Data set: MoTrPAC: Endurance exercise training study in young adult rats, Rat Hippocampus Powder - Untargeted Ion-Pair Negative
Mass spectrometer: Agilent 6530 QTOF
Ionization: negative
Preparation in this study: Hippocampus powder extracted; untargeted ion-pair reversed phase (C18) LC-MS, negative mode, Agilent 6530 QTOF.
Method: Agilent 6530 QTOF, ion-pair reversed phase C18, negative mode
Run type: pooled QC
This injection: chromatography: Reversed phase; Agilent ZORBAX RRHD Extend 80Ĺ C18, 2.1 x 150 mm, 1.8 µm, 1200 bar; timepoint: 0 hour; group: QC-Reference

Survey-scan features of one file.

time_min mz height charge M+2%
13.35 949.052 9.4e2 - -
13.37 659.038 2.8e3 - -
13.37 797.043 2.4e3 - -
13.37 696.041 1.7e3 - -
13.37 883.053 1.6e3 - -
13.37 919.041 1.6e3 - -
13.37 736.036 1.5e3 - -
13.37 616.033 1.5e3 - -
13.37 939.046 1.2e3 - -
13.37 907.062 1.2e3 - -
13.37 945.063 1.2e3 - -
13.37 525.019 1.1e3 - -
13.37 941.067 1.1e3 - -
13.37 961.049 8.1e2 - -
13.39 751.041 2.5e3 - -
13.39 671.037 2.3e3 - -
13.39 625.028 1.7e3 - -
13.39 877.044 1.6e3 - -
13.39 933.041 1.3e3 - -
13.39 598.035 1.3e3 - -
13.39 594.029 1.2e3 - -
13.39 656.052 1.2e3 - -
13.39 628.037 1.2e3 - -
13.39 533.019 1.0e3 - -
13.39 937.069 1.0e3 - -
13.39 882.060 9.5e2 - -
13.39 860.052 8.6e2 - -
13.40 707.036 3.0e3 - -
13.40 677.033 2.7e3 - -
13.40 815.048 2.5e3 - -
13.40 641.034 2.4e3 - -
13.40 611.026 2.1e3 - -
13.40 603.026 1.7e3 - -
13.40 895.066 1.6e3 - -
13.40 921.062 1.3e3 - -
13.40 680.048 1.3e3 - -
13.40 545.017 1.0e3 - -
13.40 840.079 9.8e2 - -
13.40 957.068 9.2e2 - -
13.42 767.043 2.9e3 - -
13.42 657.035 2.8e3 - -
13.42 795.040 2.5e3 - -
13.42 685.035 2.4e3 - -
13.42 681.034 2.2e3 - -
13.42 623.031 2.1e3 - -
13.42 607.030 1.9e3 - -
13.42 875.055 1.7e3 - -
13.42 511.018 1.7e3 - -
13.42 581.021 1.5e3 - -
13.42 901.054 1.5e3 - -
13.42 449.149 1.5e3 - -
13.42 734.051 1.4e3 - -
13.42 553.026 1.3e3 - -
13.42 541.012 1.3e3 - -
13.42 774.055 1.3e3 - -
13.42 951.055 1.2e3 - -
13.42 519.015 8.2e2 - -
13.44 711.038 3.0e3 - -
13.44 821.047 2.6e3 - -
13.44 699.036 2.6e3 - -
13.44 753.042 2.5e3 - -
13.44 647.035 2.2e3 - -
13.44 879.051 2.0e3 - -
13.44 873.047 1.9e3 - -
13.44 591.022 1.8e3 - -
13.44 903.053 1.7e3 - -
13.44 911.049 1.6e3 - -
13.44 832.058 1.5e3 - -
13.44 798.042 1.4e3 - -
13.44 561.026 1.4e3 - -
13.44 622.042 1.4e3 - -
13.44 648.025 1.3e3 - -
13.44 650.037 1.3e3 - -
13.44 595.018 1.3e3 - -
13.44 929.060 1.2e3 - -
13.45 695.034 2.8e3 - -
13.45 729.041 2.7e3 1 -
13.45 599.262 2.7e3 - -
13.45 755.047 2.6e3 - -
13.45 769.039 2.4e3 - -
13.45 851.061 2.4e3 - -
13.45 619.024 2.3e3 - -
13.45 781.043 2.2e3 - -
13.45 736.051 1.6e3 - -
13.45 664.024 1.5e3 - -
13.45 638.029 1.4e3 - -
13.45 684.242 1.4e3 - -
13.45 915.062 1.3e3 1 106
13.45 656.043 1.3e3 - -
13.45 596.018 1.3e3 - -
13.45 892.210 1.3e3 - -
13.45 1024.145 9.3e2 - -
13.47 793.045 3.3e3 - -
13.47 681.026 3.0e3 - -
13.47 673.040 2.9e3 1 107
13.47 807.045 2.7e3 - -
13.47 817.050 2.7e3 - -
13.47 809.046 2.5e3 1 -
13.47 827.044 2.5e3 1 -
13.47 667.041 2.4e3 - -
13.47 721.034 2.3e3 - -
13.47 853.051 2.3e3 - -
13.47 458.241 2.2e3 - -
13.47 605.014 2.2e3 - -
13.47 855.052 2.0e3 - -
13.47 579.028 1.7e3 - -
13.47 780.050 1.6e3 - -
13.47 589.033 1.6e3 - -
13.47 836.054 1.5e3 - -
13.47 933.062 1.4e3 - -
13.47 571.021 1.4e3 - -
13.47 636.023 1.4e3 - -
13.47 559.022 1.3e3 - -
13.47 939.168 1.3e3 - -
13.47 547.009 1.2e3 - -
13.47 907.047 1.2e3 - -
13.47 585.328 1.2e3 - -
13.47 955.059 1.2e3 - -
13.47 769.214 1.1e3 - -
13.47 582.025 1.1e3 - -
13.47 971.072 8.6e2 - -
13.47 938.070 8.1e2 - -
13.49 791.044 3.4e3 - -
13.49 737.041 3.2e3 - -
13.49 773.044 3.2e3 - -
13.49 701.038 2.9e3 1 95
13.49 743.043 2.9e3 - -
13.49 691.035 2.8e3 - -
13.49 613.024 2.7e3 - -
13.49 787.048 2.7e3 - -
13.49 665.041 2.7e3 - -
13.49 751.048 2.6e3 - -
13.49 629.035 2.6e3 - -
13.49 723.038 2.6e3 - -
13.49 679.037 2.6e3 - -
13.49 813.049 2.5e3 1 -
13.49 805.048 2.5e3 - -
13.49 795.050 2.2e3 - -
13.49 859.055 2.2e3 1 -
13.49 639.036 2.1e3 - -
13.49 631.023 2.0e3 - -
13.49 678.036 1.9e3 - -
13.49 555.018 1.8e3 - -
13.49 873.052 1.7e3 - -
13.49 595.029 1.6e3 - -
13.49 694.044 1.6e3 - -
13.49 670.045 1.6e3 - -
13.49 672.034 1.4e3 - -
13.49 880.073 1.4e3 - -
13.49 565.023 1.3e3 - -
13.49 838.043 1.2e3 - -
13.49 854.192 1.1e3 - -
13.49 600.020 1.0e3 - -
13.49 959.067 9.9e2 - -
13.49 920.069 9.3e2 - -
13.49 377.191 9.2e2 - -
13.49 963.068 7.8e2 - -
13.50 747.040 3.2e3 1 85
13.50 797.050 3.0e3 - -
13.50 689.038 2.8e3 - -
13.50 745.038 2.8e3 - -
13.50 665.034 2.8e3 1 -
13.50 713.032 2.7e3 - -
13.50 687.031 2.7e3 - -
13.50 671.043 2.7e3 - -
13.50 785.044 2.6e3 - -
13.50 721.044 2.6e3 - -
13.50 669.028 2.6e3 - -
13.50 645.031 2.5e3 - -
13.50 601.023 2.4e3 1 -
13.50 843.049 2.4e3 1 -
13.50 823.046 2.3e3 - -
13.50 877.058 2.3e3 - -
13.50 635.032 2.3e3 - -
13.50 847.056 2.2e3 - -
13.50 655.032 2.1e3 - -
13.50 625.029 2.1e3 - -
13.50 869.063 2.1e3 1 91
13.50 567.015 1.9e3 - -
13.50 641.025 1.9e3 - -
13.50 720.044 1.9e3 - -
13.50 857.059 1.9e3 - -
13.50 740.045 1.9e3 - -
13.50 706.042 1.7e3 - -
13.50 881.056 1.7e3 - -
13.50 756.044 1.6e3 - -
13.50 738.056 1.6e3 - -
13.50 565.014 1.6e3 - -
13.50 862.057 1.5e3 - -
13.50 768.045 1.4e3 - -
13.50 612.023 1.2e3 - -
13.50 399.321 1.1e3 - -
13.50 531.022 9.8e2 - -
13.50 957.061 9.7e2 - -
13.50 63.993 9.2e2 - -
13.50 892.049 8.7e2 - -
13.50 914.057 8.2e2 - -
13.52 733.038 3.2e3 - -
13.52 709.036 2.7e3 1 -
13.52 825.052 2.7e3 - -
